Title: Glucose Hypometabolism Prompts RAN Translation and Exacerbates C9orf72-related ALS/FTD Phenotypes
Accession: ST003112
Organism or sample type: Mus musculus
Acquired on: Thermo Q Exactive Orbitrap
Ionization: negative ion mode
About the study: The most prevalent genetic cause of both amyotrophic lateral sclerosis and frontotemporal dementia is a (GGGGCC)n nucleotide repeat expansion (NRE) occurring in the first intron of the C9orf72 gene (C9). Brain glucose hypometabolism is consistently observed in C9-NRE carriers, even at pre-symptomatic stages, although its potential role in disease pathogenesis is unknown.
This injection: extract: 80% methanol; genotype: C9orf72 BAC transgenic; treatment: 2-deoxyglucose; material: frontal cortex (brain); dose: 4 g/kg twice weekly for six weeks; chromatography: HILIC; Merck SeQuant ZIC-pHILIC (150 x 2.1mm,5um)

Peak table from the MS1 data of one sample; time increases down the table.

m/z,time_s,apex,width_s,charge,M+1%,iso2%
231.044,318,3.9e4,12,-,-,-
294.993,318,3.5e4,16,-,-,-
127.897,318,3.1e4,8,-,-,-
201.077,318,2.9e4,14,-,-,-
265.975,318,2.6e4,14,-,-,-
200.056,318,2.6e4,10,-,-,-
116.072,319,3.6e5,8,-,-,-
446.070,319,2.9e4,13,-,-,-
490.117,320,5.6e4,17,-,-,-
135.031,320,3.4e4,11,-,-,-
431.099,320,3.2e4,5,-,-,-
110.036,320,2.9e4,8,-,-,-
168.067,320,2.8e4,113,-,-,-
392.138,321,2.6e5,11,1,16,-
223.020,321,1.9e5,42,1,10,-
299.006,321,1.3e5,35,-,-,-
305.023,321,7.2e4,27,-,-,-
401.144,321,7.1e4,11,-,-,-
391.142,321,6.8e4,11,-,-,-
232.029,321,5.7e4,12,-,-,-
83.025,321,5.6e4,157,-,-,-
117.997,321,3.5e4,10,-,-,-
345.016,321,2.7e4,29,-,-,-
124.004,323,8.4e4,85,-,-,-
172.021,324,7.3e4,12,-,-,-
127.004,324,6.2e4,172,-,-,-
197.043,325,2.1e5,15,1,6,-
170.024,325,2.0e5,14,-,-,-
227.140,325,3.5e4,15,-,-,-
142.014,325,2.5e4,111,-,-,-
111.056,326,5.9e4,14,-,-,-
263.012,326,4.7e4,27,-,-,-
124.991,326,4.7e4,11,-,-,-
448.041,326,3.5e4,19,-,-,-
381.009,327,4.4e4,25,-,-,-
135.031,327,3.5e4,6,-,-,-
218.049,327,3.1e4,11,-,-,-
229.039,327,3.0e4,9,-,-,-
328.984,327,2.5e4,27,-,-,-
246.981,329,6.2e4,144,-,-,-
170.833,329,5.7e4,13,-,-,-
101.061,330,7.5e4,163,-,-,-
168.836,330,3.6e4,15,-,-,-
172.830,330,2.7e4,14,-,-,-
221.067,333,1.1e5,24,-,-,-
197.022,333,3.7e4,14,-,-,-
102.031,334,8.8e4,12,-,-,-
119.030,334,3.5e4,40,-,-,-
119.039,335,4.4e4,104,-,-,-
125.900,338,5.8e4,35,-,-,-
186.114,338,3.7e4,14,-,-,-
113.049,339,5.9e4,13,-,-,-
175.097,339,5.0e4,15,-,-,-
204.971,339,3.8e4,35,-,-,-
181.009,340,7.4e4,33,-,-,-
201.124,340,4.4e4,12,-,-,-
100.986,340,3.3e4,36,-,-,-
129.056,342,2.5e5,174,1,7,-
146.028,342,9.5e4,12,-,-,-
112.055,342,3.5e4,10,-,-,-
189.077,342,2.8e4,13,-,-,-
176.039,343,1.7e5,13,-,-,-
174.023,343,3.1e4,10,-,-,-
112.988,345,2.7e4,4,-,-,-
127.040,347,1.7e5,24,1,8,-
133.051,348,3.5e4,14,-,-,-
251.079,349,4.9e4,14,-,-,-
118.918,351,3.1e5,15,-,-,-
393.196,351,2.8e4,14,-,-,-
187.109,352,9.8e4,19,-,-,-
125.900,352,3.8e4,13,-,-,-
170.082,352,3.7e4,78,-,-,-
362.988,353,5.7e4,10,-,-,-
347.047,353,4.9e4,18,-,-,-
479.066,353,4.6e4,11,-,-,-
197.012,353,3.4e4,8,-,-,-
227.104,354,4.7e4,10,-,-,-
269.059,354,3.6e4,11,-,-,-
592.226,354,3.5e4,13,1,36,-
431.178,354,3.2e4,11,-,-,-
454.150,354,2.9e4,15,-,-,-
342.987,354,2.5e4,10,-,-,-
170.833,356,2.9e5,14,1,6,58
419.045,356,2.5e5,14,1,15,20
168.836,356,1.9e5,14,-,-,-
147.066,356,1.3e5,15,-,-,-
407.068,356,1.3e5,17,1,15,-
494.121,356,1.3e5,10,-,-,-
455.021,356,1.2e5,11,1,15,51
200.056,356,1.0e5,14,-,-,-
244.060,356,9.8e4,11,-,-,-
116.929,356,9.3e4,17,-,-,-
509.114,356,9.2e4,10,1,20,-
225.051,356,5.9e4,14,-,-,-
401.051,356,5.2e4,14,-,-,-
429.051,356,3.9e4,19,-,-,-
360.998,356,3.9e4,14,-,-,-
452.135,356,3.8e4,8,-,-,-
206.079,356,3.1e4,14,-,-,-
413.168,356,2.8e4,11,-,-,-
